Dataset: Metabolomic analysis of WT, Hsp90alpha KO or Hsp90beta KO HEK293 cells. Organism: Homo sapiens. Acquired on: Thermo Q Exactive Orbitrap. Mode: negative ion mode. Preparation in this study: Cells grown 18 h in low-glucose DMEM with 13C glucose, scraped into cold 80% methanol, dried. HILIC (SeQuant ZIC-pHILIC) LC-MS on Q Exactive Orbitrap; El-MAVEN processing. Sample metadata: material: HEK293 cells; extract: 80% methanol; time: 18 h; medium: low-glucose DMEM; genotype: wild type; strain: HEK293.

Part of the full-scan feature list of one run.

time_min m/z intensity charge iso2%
13.60 198.893 3.6e4 - -
13.60 261.073 3.4e4 - -
13.60 140.010 3.4e4 - -
13.60 148.040 3.3e4 - -
13.62 597.968 5.6e4 - -
13.62 157.014 4.6e4 - -
13.62 194.057 3.7e4 - -
13.62 163.004 2.8e4 - -
13.64 339.070 1.2e5 - -
13.64 905.096 7.6e4 - -
13.66 372.987 1.7e5 - -
13.66 308.978 7.8e4 - -
13.66 818.103 4.6e4 - -
13.66 619.952 3.5e4 - -
13.66 78.794 3.5e4 - -
13.66 148.053 3.0e4 - -
13.66 183.041 2.8e4 - -
13.68 272.000 2.7e5 1 -
13.68 258.052 3.4e4 - -
13.70 369.977 7.3e4 - -
13.70 304.061 4.6e4 - -
13.70 169.051 4.5e4 - -
13.70 272.089 4.4e4 - -
13.70 758.124 3.9e4 - -
13.70 830.097 3.9e4 - -
13.70 152.789 3.3e4 - -
13.70 192.023 3.1e4 - -
13.72 731.114 2.5e5 1 -
13.72 499.988 1.3e5 - -
13.72 104.757 6.4e4 - -
13.72 76.269 4.8e4 - -
13.72 753.099 4.6e4 - -
13.72 505.005 4.6e4 - -
13.72 333.029 4.4e4 - -
13.72 927.077 4.1e4 - -
13.72 251.148 3.9e4 - -
13.72 78.794 3.7e4 - -
13.72 509.591 3.5e4 - -
13.72 267.858 3.0e4 - -
13.74 405.021 1.6e5 1 -
